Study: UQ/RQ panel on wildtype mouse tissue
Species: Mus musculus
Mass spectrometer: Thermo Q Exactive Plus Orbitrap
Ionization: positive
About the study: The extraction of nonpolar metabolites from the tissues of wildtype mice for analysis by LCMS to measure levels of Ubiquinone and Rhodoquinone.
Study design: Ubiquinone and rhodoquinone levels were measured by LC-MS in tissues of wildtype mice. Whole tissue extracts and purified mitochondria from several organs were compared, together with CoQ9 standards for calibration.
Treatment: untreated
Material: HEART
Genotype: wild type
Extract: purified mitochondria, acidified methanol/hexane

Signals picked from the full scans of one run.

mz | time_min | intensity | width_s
813.549 | 10.43 | 4.7e4 | 14
865.583 | 10.44 | 2.3e4 | 24
811.599 | 10.45 | 2.7e4 | 1
680.479 | 10.45 | 2.0e4 | 2
908.645 | 10.47 | 1.7e4 | 6
817.695 | 10.47 | 2.0e4 | 1
678.478 | 10.48 | 2.0e4 | 48
832.587 | 10.48 | 2.9e4 | 18
891.647 | 10.48 | 2.2e4 | 12
844.596 | 10.48 | 2.1e4 | 3
886.545 | 10.49 | 1.6e4 | 10
858.522 | 10.49 | 1.8e4 | 1
872.633 | 10.50 | 1.9e4 | 12
833.591 | 10.50 | 1.7e4 | 14
876.553 | 10.50 | 1.7e4 | 19
722.503 | 10.51 | 1.9e4 | 55
740.524 | 10.51 | 7.3e4 | 48
928.770 | 10.52 | 1.7e4 | 1
817.694 | 10.52 | 2.2e4 | 2
872.623 | 10.53 | 1.9e4 | 2
800.663 | 10.53 | 1.8e4 | 5
749.522 | 10.54 | 1.8e4 | 2
864.581 | 10.55 | 1.6e4 | 4
601.526 | 10.56 | 1.7e4 | 7
831.568 | 10.56 | 1.7e4 | 22
749.532 | 10.56 | 1.6e4 | 2
724.527 | 10.56 | 1.8e4 | 16
891.640 | 10.57 | 2.0e4 | 1
872.623 | 10.57 | 1.7e4 | 1
908.644 | 10.57 | 1.6e4 | 1
858.509 | 10.57 | 1.9e4 | 6
741.528 | 10.58 | 3.6e4 | 43
872.635 | 10.58 | 1.7e4 | 3
847.626 | 10.58 | 1.7e4 | 56
817.686 | 10.59 | 2.4e4 | 2
859.527 | 10.60 | 2.0e4 | 34
749.522 | 10.60 | 1.9e4 | 4
931.519 | 10.61 | 2.0e4 | 8
844.599 | 10.62 | 2.2e4 | 4
858.518 | 10.62 | 1.8e4 | 2
891.651 | 10.63 | 1.8e4 | 2
928.770 | 10.63 | 2.0e4 | 12
816.704 | 10.65 | 5.8e4 | 19
907.625 | 10.65 | 2.8e4 | 14
800.658 | 10.66 | 1.7e4 | 5
858.508 | 10.66 | 1.8e4 | 4
844.600 | 10.66 | 1.9e4 | 6
709.505 | 10.67 | 1.6e4 | 23
928.753 | 10.68 | 1.6e4 | 2
885.553 | 10.68 | 2.1e4 | 17
776.558 | 10.70 | 1.8e4 | 21
813.549 | 10.70 | 4.4e4 | 2
885.560 | 10.70 | 1.9e4 | 1
890.642 | 10.71 | 2.9e4 | 9
789.544 | 10.72 | 4.4e4 | 12
872.635 | 10.72 | 1.8e4 | 9
801.679 | 10.72 | 1.7e4 | 11
631.560 | 10.72 | 1.8e4 | 29
820.592 | 10.73 | 1.6e4 | 4
601.525 | 10.73 | 1.6e4 | 3
885.546 | 10.75 | 1.8e4 | 2
842.571 | 10.75 | 1.6e4 | 2
931.519 | 10.75 | 1.8e4 | 9
817.694 | 10.76 | 2.1e4 | 4
908.644 | 10.76 | 1.6e4 | 4
886.544 | 10.77 | 1.6e4 | 9
844.600 | 10.79 | 1.9e4 | 8
789.538 | 10.80 | 4.0e4 | 4
813.525 | 10.81 | 5.0e4 | 2
858.508 | 10.81 | 1.8e4 | 4
865.585 | 10.82 | 1.9e4 | 8
892.659 | 10.82 | 1.8e4 | 10
780.562 | 10.83 | 2.0e4 | 5
816.705 | 10.84 | 5.4e4 | 34
749.529 | 10.84 | 1.7e4 | 31
858.520 | 10.85 | 1.6e4 | 2
817.686 | 10.85 | 2.1e4 | 3
829.546 | 10.86 | 1.8e4 | 47
817.698 | 10.87 | 2.0e4 | 5
813.550 | 10.87 | 4.3e4 | 31
834.605 | 10.88 | 1.6e4 | 1
911.548 | 10.88 | 2.3e4 | 1
844.620 | 10.89 | 1.6e4 | 1
789.545 | 10.90 | 4.3e4 | 7
817.701 | 10.90 | 2.0e4 | 1
944.480 | 10.91 | 1.7e4 | 1
928.770 | 10.92 | 1.6e4 | 9
881.601 | 10.94 | 1.7e4 | 2
601.526 | 10.94 | 1.7e4 | 1
865.582 | 10.95 | 1.7e4 | 7
881.614 | 10.95 | 1.7e4 | 1
817.696 | 10.95 | 2.2e4 | 1
863.567 | 10.95 | 2.1e4 | 1
846.473 | 10.99 | 2.1e4 | 6
944.484 | 10.99 | 4.1e4 | 10
943.485 | 11.00 | 5.4e4 | 10
945.483 | 11.00 | 3.4e4 | 10
946.480 | 11.01 | 1.6e4 | 4
844.621 | 11.01 | 1.7e4 | 9
817.691 | 11.03 | 2.0e4 | 4
